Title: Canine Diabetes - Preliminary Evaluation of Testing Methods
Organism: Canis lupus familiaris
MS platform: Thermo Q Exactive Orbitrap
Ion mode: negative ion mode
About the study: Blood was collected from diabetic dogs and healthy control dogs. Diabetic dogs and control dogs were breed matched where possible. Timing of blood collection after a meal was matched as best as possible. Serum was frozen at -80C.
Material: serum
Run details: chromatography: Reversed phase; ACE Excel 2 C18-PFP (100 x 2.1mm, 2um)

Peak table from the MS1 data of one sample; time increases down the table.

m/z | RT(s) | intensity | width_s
250.0934 | 46 | 1.6e5 | 2
511.1288 | 46 | 1.4e5 | 1
180.8126 | 46 | 1.2e5 | 1
160.9898 | 46 | 1.2e5 | 1
205.0834 | 46 | 1.2e5 | 2
171.0413 | 46 | 5.9e5 | 2
256.0596 | 46 | 3.8e5 | 5
204.0042 | 46 | 3.7e5 | 2
168.9812 | 46 | 3.1e5 | 3
263.0209 | 46 | 2.2e5 | 2
299.0703 | 46 | 2.0e5 | 1
144.8695 | 46 | 1.9e5 | 4
176.0562 | 46 | 1.9e5 | 2
343.0898 | 46 | 1.9e5 | 2
275.0918 | 46 | 1.7e5 | 2
157.0618 | 46 | 1.7e5 | 2
339.0736 | 46 | 1.5e5 | 2
235.0266 | 46 | 1.4e5 | 1
225.0169 | 46 | 7.5e4 | 1
309.0637 | 46 | 4.9e5 | 1
247.0261 | 46 | 2.5e5 | 2
225.9864 | 46 | 1.2e5 | 1
300.0083 | 46 | 1.1e5 | 1
222.7649 | 46 | 1.1e5 | 2
306.0511 | 46 | 1.1e5 | 1
251.0215 | 46 | 9.1e4 | 2
394.1160 | 46 | 6.4e5 | 1
293.0686 | 46 | 4.7e5 | 2
307.0472 | 46 | 4.2e5 | 1
166.0179 | 46 | 2.9e5 | 2
223.9944 | 46 | 2.3e5 | 2
244.0270 | 46 | 1.7e5 | 1
167.0128 | 46 | 1.7e5 | 3
393.1205 | 46 | 1.6e5 | 1
206.0015 | 46 | 1.6e5 | 2
117.0364 | 46 | 1.6e5 | 1
280.0306 | 46 | 1.4e5 | 1
196.0286 | 46 | 1.1e5 | 3
281.9529 | 46 | 1.1e5 | 1
184.9467 | 46 | 1.1e5 | 2
263.0575 | 46 | 1.0e5 | 1
211.0338 | 46 | 9.3e4 | 1
283.9677 | 46 | 9.0e4 | 2
273.9388 | 46 | 8.9e4 | 2
175.0471 | 46 | 8.8e4 | 2
354.1514 | 46 | 8.4e4 | 1
247.0400 | 46 | 8.3e4 | 2
166.0343 | 47 | 4.9e5 | 2
254.0142 | 47 | 4.8e5 | 2
256.0127 | 47 | 4.7e5 | 2
175.0851 | 47 | 2.6e5 | 2
234.0659 | 47 | 2.0e5 | 1
143.0464 | 47 | 1.8e5 | 3
136.8628 | 47 | 1.3e5 | 2
279.9554 | 47 | 1.2e5 | 1
335.0231 | 47 | 1.2e5 | 2
303.0520 | 47 | 1.2e5 | 1
175.0722 | 47 | 1.2e5 | 3
139.0068 | 47 | 1.2e5 | 3
176.8174 | 47 | 1.1e5 | 2
178.0292 | 47 | 1.0e5 | 1
290.0058 | 47 | 6.4e5 | 2
304.0477 | 47 | 4.5e5 | 1
292.0027 | 47 | 4.4e5 | 2
307.1152 | 47 | 3.1e5 | 2
349.0936 | 47 | 3.0e5 | 1
216.9539 | 47 | 3.0e5 | 2
116.0464 | 47 | 2.9e5 | 2
172.0729 | 47 | 2.5e5 | 2
218.0780 | 47 | 2.1e5 | 2
349.1837 | 47 | 2.0e5 | 2
371.1656 | 47 | 1.6e5 | 1
429.1249 | 47 | 1.6e5 | 1
311.0733 | 47 | 1.4e5 | 2
116.0353 | 47 | 1.3e5 | 2
154.0202 | 47 | 8.0e4 | 1
248.0212 | 47 | 7.9e4 | 2
179.0198 | 47 | 4.8e5 | 3
286.0659 | 47 | 3.6e5 | 2
346.0906 | 47 | 1.2e5 | 1
294.0370 | 47 | 9.6e4 | 2
74.0241 | 47 | 8.8e4 | 1
154.9189 | 47 | 3.0e5 | 7
344.0239 | 47 | 1.4e5 | 1
332.0656 | 47 | 1.3e5 | 1
371.1126 | 47 | 1.1e5 | 1
154.9282 | 47 | 9.5e4 | 6
78.9854 | 47 | 9.1e4 | 2
272.0664 | 47 | 8.7e4 | 1
310.1257 | 47 | 8.0e4 | 1
220.9834 | 47 | 7.7e4 | 2
225.0253 | 47 | 5.2e5 | 4
245.0429 | 47 | 3.7e5 | 5
247.0072 | 47 | 2.8e5 | 2
333.0591 | 47 | 2.2e5 | 4
260.1252 | 47 | 2.2e5 | 2
88.9650 | 47 | 2.1e5 | 3
190.8961 | 47 | 1.6e5 | 2
269.0628 | 47 | 1.5e5 | 2
253.0496 | 47 | 1.4e5 | 2
206.9022 | 47 | 1.0e5 | 2
89.0113 | 47 | 1.0e5 | 1
310.9279 | 47 | 9.3e4 | 1
379.0832 | 47 | 9.1e4 | 2
237.0148 | 47 | 8.5e4 | 2
162.0485 | 47 | 8.0e4 | 3
250.9469 | 47 | 7.4e4 | 1
275.9968 | 47 | 7.3e4 | 2
166.8330 | 47 | 7.3e4 | 1
164.8359 | 48 | 5.2e5 | 3
264.0836 | 48 | 5.2e5 | 2
266.9810 | 48 | 4.7e5 | 2
201.8020 | 48 | 4.7e5 | 2
271.0670 | 48 | 3.8e5 | 2
377.0853 | 48 | 3.1e5 | 3
132.8680 | 48 | 2.8e5 | 12
193.8156 | 48 | 2.3e5 | 2
158.8468 | 48 | 1.2e5 | 2
308.9307 | 48 | 1.2e5 | 1
274.9509 | 48 | 1.2e5 | 2
237.0838 | 48 | 8.8e4 | 1
308.0987 | 48 | 4.7e5 | 3
166.0286 | 48 | 2.5e5 | 2
236.9622 | 48 | 2.3e5 | 1
238.9605 | 48 | 2.2e5 | 2
74.9612 | 48 | 2.1e5 | 4
111.0198 | 48 | 1.8e5 | 2
250.9715 | 48 | 1.6e5 | 2
272.9536 | 48 | 1.6e5 | 3
332.1323 | 48 | 1.3e5 | 2
134.0127 | 48 | 1.3e5 | 1
194.0100 | 48 | 1.2e5 | 2
252.9690 | 48 | 1.1e5 | 2
258.9235 | 48 | 1.0e5 | 7
269.0156 | 48 | 9.2e4 | 3
196.8110 | 48 | 8.0e4 | 1
313.0228 | 48 | 7.8e4 | 1
90.9919 | 48 | 4.4e5 | 3
155.0213 | 48 | 2.4e5 | 2
89.0094 | 48 | 1.8e5 | 4
204.9053 | 48 | 1.6e5 | 3
283.1048 | 48 | 1.2e5 | 2
368.0508 | 48 | 1.2e5 | 2
76.9584 | 48 | 9.8e4 | 2
487.1277 | 48 | 9.4e4 | 1
216.9391 | 48 | 8.4e4 | 7
118.9518 | 48 | 8.3e4 | 4
202.9693 | 48 | 7.8e4 | 17
140.0101 | 48 | 4.2e5 | 2
188.0314 | 48 | 3.5e5 | 2
119.9471 | 48 | 2.7e5 | 3
102.0557 | 48 | 2.4e5 | 3
216.9922 | 48 | 1.7e5 | 2
157.2419 | 48 | 1.7e5 | 2
212.0330 | 48 | 1.3e5 | 2
260.0886 | 48 | 7.7e4 | 3
310.0923 | 48 | 2.4e5 | 2
156.0293 | 48 | 2.3e5 | 3
351.0573 | 48 | 1.7e5 | 2
89.0750 | 48 | 1.5e5 | 1
485.1295 | 48 | 1.5e5 | 1
312.0904 | 48 | 1.1e5 | 2
468.1358 | 48 | 9.5e4 | 1
163.0807 | 48 | 8.6e4 | 2
121.9440 | 48 | 8.5e4 | 3
244.9848 | 48 | 8.0e4 | 3
398.0932 | 48 | 8.0e4 | 2
214.9959 | 49 | 3.8e5 | 2
112.0153 | 49 | 2.1e5 | 3
88.8993 | 49 | 1.5e5 | 1
156.8295 | 49 | 1.5e5 | 1
214.0389 | 49 | 1.3e5 | 3
220.0319 | 49 | 1.2e5 | 2
255.0143 | 49 | 7.9e4 | 2
585.2146 | 49 | 7.9e4 | 1
702.2937 | 49 | 1.4e5 | 2
148.0252 | 49 | 1.0e5 | 5
242.9868 | 49 | 8.6e4 | 3
240.9972 | 49 | 7.6e4 | 2
181.0606 | 49 | 1.2e5 | 4
315.0792 | 49 | 1.1e5 | 1
387.0405 | 49 | 9.9e4 | 2
170.8709 | 49 | 9.2e4 | 1
174.0458 | 49 | 5.7e5 | 2
176.0427 | 49 | 4.6e5 | 2
290.0284 | 49 | 8.0e4 | 3
84.9507 | 49 | 3.8e5 | 3
300.0385 | 49 | 1.8e5 | 6
236.0771 | 49 | 1.5e5 | 4
286.9550 | 49 | 1.2e5 | 3
228.0644 | 49 | 1.1e5 | 2
319.0281 | 49 | 9.1e4 | 1
302.9972 | 49 | 8.7e4 | 2
186.0715 | 49 | 8.3e4 | 2
168.0335 | 49 | 8.2e4 | 2
282.9823 | 49 | 8.0e4 | 1
172.9703 | 49 | 7.6e4 | 3
189.0880 | 50 | 5.1e5 | 3
170.0573 | 50 | 1.0e5 | 3
140.9127 | 50 | 7.6e4 | 2
282.0828 | 50 | 6.2e5 | 2
297.0463 | 50 | 3.9e5 | 2
235.0096 | 50 | 3.1e5 | 3
184.0745 | 50 | 2.3e5 | 2
149.0092 | 50 | 2.2e5 | 5
194.1032 | 50 | 2.1e5 | 2
152.9864 | 50 | 1.9e5 | 3
253.0199 | 50 | 1.6e5 | 3
162.9772 | 50 | 1.0e5 | 2
338.0778 | 50 | 9.3e4 | 1
157.0119 | 50 | 4.6e5 | 2
163.0614 | 50 | 1.8e5 | 2
88.9660 | 50 | 1.6e5 | 2
131.0100 | 50 | 1.5e5 | 3
304.9818 | 50 | 1.2e5 | 4
189.9889 | 50 | 8.7e4 | 3
205.0354 | 50 | 8.7e4 | 3
344.1021 | 50 | 8.1e4 | 2
226.0567 | 50 | 7.9e4 | 2
310.0776 | 50 | 7.3e4 | 3
318.9917 | 50 | 3.0e5 | 3
273.1205 | 50 | 2.5e5 | 2
201.9686 | 50 | 1.9e5 | 23
168.9346 | 50 | 1.3e5 | 2
281.0507 | 50 | 1.1e5 | 2
228.0547 | 50 | 8.9e4 | 1
218.0071 | 50 | 8.8e4 | 2
173.0078 | 50 | 7.5e4 | 3
114.0196 | 50 | 4.1e5 | 4
253.0570 | 50 | 2.5e5 | 3
216.0102 | 50 | 2.2e5 | 2
237.9923 | 50 | 1.9e5 | 2
340.9738 | 50 | 1.6e5 | 3
166.9245 | 50 | 1.5e5 | 7
248.0208 | 50 | 8.4e4 | 2
239.9892 | 50 | 8.2e4 | 2
180.8810 | 50 | 7.9e4 | 5
264.1101 | 51 | 1.3e5 | 2
249.9570 | 51 | 8.0e4 | 3
127.0514 | 51 | 3.3e5 | 3
100.0401 | 51 | 2.4e5 | 2
263.9815 | 51 | 1.2e5 | 2
210.0078 | 51 | 1.1e5 | 3
87.0032 | 51 | 9.1e4 | 2
176.0200 | 51 | 8.4e4 | 4
72.9925 | 51 | 6.4e5 | 14
211.0281 | 51 | 3.8e5 | 3
134.8655 | 51 | 3.3e5 | 8
203.0673 | 51 | 2.5e5 | 3
261.0421 | 51 | 2.1e5 | 2
178.8842 | 51 | 2.0e5 | 8
158.0459 | 51 | 1.8e5 | 3
369.0672 | 51 | 1.7e5 | 7
181.0716 | 51 | 1.2e5 | 3
236.9707 | 51 | 9.4e4 | 2
275.0539 | 51 | 8.6e4 | 3
252.9069 | 51 | 7.7e4 | 5
114.0560 | 51 | 2.7e5 | 3
239.0410 | 51 | 1.6e5 | 3
239.0771 | 51 | 1.6e5 | 2
171.0427 | 51 | 1.6e5 | 3
204.0986 | 51 | 7.5e4 | 2
164.9271 | 51 | 4.2e5 | 8
299.0300 | 51 | 1.5e5 | 2
271.0086 | 52 | 1.7e5 | 2
148.9547 | 52 | 1.7e5 | 3
145.0077 | 52 | 1.6e5 | 2
317.0391 | 52 | 1.5e5 | 2
345.0608 | 52 | 1.3e5 | 2
424.9201 | 52 | 7.8e4 | 6
233.0777 | 52 | 4.0e5 | 3
255.0348 | 52 | 1.2e5 | 2
235.0224 | 52 | 8.4e4 | 2
323.0730 | 52 | 4.9e5 | 3
377.0855 | 52 | 3.8e5 | 3
182.0129 | 52 | 2.9e5 | 2
233.0254 | 52 | 2.0e5 | 2
132.9673 | 52 | 1.2e5 | 2
142.9960 | 52 | 1.2e5 | 3
208.9169 | 52 | 1.2e5 | 6
245.0056 | 52 | 1.0e5 | 2
194.9969 | 52 | 9.7e4 | 3
158.8468 | 52 | 8.6e4 | 3
136.9323 | 52 | 8.0e4 | 7
243.0538 | 52 | 7.8e4 | 3
387.1144 | 52 | 3.7e5 | 3
431.1041 | 52 | 3.5e5 | 3
130.0147 | 52 | 1.9e5 | 13
341.1082 | 52 | 1.1e5 | 2
259.9857 | 52 | 8.8e4 | 3
159.0774 | 53 | 1.8e5 | 3
159.0411 | 53 | 1.6e5 | 4
111.0198 | 53 | 8.5e4 | 4
276.0659 | 53 | 2.8e5 | 3
287.0520 | 53 | 2.4e5 | 3
173.0024 | 53 | 1.3e5 | 3
177.0040 | 53 | 1.3e5 | 3
216.9919 | 53 | 1.7e5 | 3
146.0097 | 53 | 1.0e5 | 6
204.9796 | 53 | 7.9e4 | 6
133.9916 | 53 | 8.2e4 | 3
262.0567 | 54 | 2.6e5 | 7
166.0388 | 54 | 1.8e5 | 2
258.1570 | 54 | 8.0e4 | 2
88.0401 | 54 | 5.7e5 | 2
181.0618 | 54 | 3.2e5 | 2
197.8079 | 54 | 3.2e5 | 2
133.0811 | 54 | 2.9e5 | 2
198.0496 | 54 | 2.7e5 | 2
195.8109 | 54 | 2.4e5 | 2
203.1038 | 54 | 1.6e5 | 2
199.8050 | 54 | 1.4e5 | 3
232.9746 | 54 | 1.1e5 | 6
117.0304 | 54 | 7.4e4 | 3
312.9425 | 54 | 4.0e5 | 7
92.9276 | 54 | 2.4e5 | 6
364.0996 | 54 | 1.8e5 | 3
296.0862 | 54 | 9.6e4 | 2
91.0586 | 54 | 9.3e4 | 2
190.0182 | 54 | 7.4e4 | 2
188.0209 | 54 | 1.8e5 | 3
247.0263 | 54 | 9.8e4 | 4
141.0670 | 55 | 1.4e5 | 2
224.0676 | 55 | 1.3e5 | 3
278.0995 | 55 | 7.8e4 | 3
194.9274 | 55 | 7.3e4 | 5
181.0176 | 55 | 8.5e4 | 3
160.9621 | 55 | 8.2e4 | 3
148.0287 | 55 | 2.9e5 | 2
130.9986 | 55 | 1.3e5 | 3
243.0275 | 55 | 1.2e5 | 2
132.9951 | 55 | 1.1e5 | 6
337.0996 | 55 | 1.0e5 | 2
178.9775 | 55 | 9.3e4 | 2
246.0625 | 55 | 7.7e4 | 2
158.0337 | 55 | 7.7e4 | 2
162.0408 | 55 | 7.3e4 | 3
152.9784 | 55 | 1.5e5 | 3
290.0875 | 55 | 1.2e5 | 4
150.0244 | 55 | 1.1e5 | 3
114.0309 | 55 | 9.9e4 | 2
214.9806 | 55 | 7.5e4 | 3
240.0044 | 55 | 7.5e4 | 2
112.0516 | 56 | 5.1e5 | 2
291.0580 | 56 | 2.6e5 | 2
241.1306 | 56 | 1.7e5 | 2
380.0831 | 56 | 1.0e5 | 3
145.0982 | 56 | 9.0e4 | 3
244.0462 | 56 | 8.4e4 | 2
370.1004 | 56 | 7.5e4 | 2
203.0673 | 56 | 1.6e5 | 3
170.9911 | 56 | 1.0e5 | 3
318.1419 | 56 | 9.8e4 | 2
549.1671 | 56 | 9.1e4 | 3
294.0231 | 56 | 7.5e4 | 3
264.1086 | 56 | 3.7e5 | 2
147.0300 | 56 | 3.3e5 | 3
83.0133 | 56 | 1.1e5 | 22
307.0873 | 56 | 8.1e4 | 3
295.0305 | 56 | 7.8e4 | 2
208.9857 | 57 | 6.4e5 | 2
501.1940 | 57 | 3.1e5 | 2
142.9986 | 57 | 2.9e5 | 2
126.0310 | 57 | 1.9e5 | 3
177.0627 | 57 | 1.6e5 | 2
264.0619 | 57 | 9.2e4 | 3
368.1189 | 57 | 7.6e4 | 3
258.0644 | 57 | 3.8e5 | 3
99.0086 | 57 | 2.1e5 | 3
362.0703 | 57 | 2.0e5 | 3
274.0907 | 57 | 1.6e5 | 3
263.0042 | 57 | 1.2e5 | 2
343.1506 | 57 | 1.2e5 | 2
175.0246 | 57 | 1.2e5 | 3
357.1796 | 57 | 8.0e4 | 2
367.2082 | 57 | 7.6e4 | 2
318.0805 | 57 | 7.3e4 | 3
348.0595 | 57 | 1.7e5 | 3
368.0834 | 57 | 1.4e5 | 3
293.0513 | 57 | 1.2e5 | 2
111.0087 | 57 | 9.6e4 | 3
277.9951 | 57 | 9.1e4 | 3
193.0352 | 57 | 3.3e5 | 3
311.0620 | 57 | 2.1e5 | 2
280.1400 | 57 | 1.9e5 | 2
327.1229 | 57 | 8.3e4 | 2
219.0145 | 57 | 8.2e4 | 3
452.0665 | 57 | 8.1e4 | 3
468.0305 | 57 | 7.7e4 | 3
247.0629 | 57 | 1.3e5 | 3
88.8995 | 57 | 8.6e4 | 3
334.1983 | 58 | 2.5e5 | 2
245.0411 | 58 | 8.3e4 | 2
211.0666 | 58 | 1.3e5 | 3
233.0489 | 58 | 7.3e4 | 3
231.0121 | 58 | 1.4e5 | 4
303.0511 | 58 | 1.0e5 | 3
125.0356 | 58 | 9.3e4 | 3
151.0071 | 58 | 7.9e4 | 4
161.0091 | 58 | 1.4e5 | 6
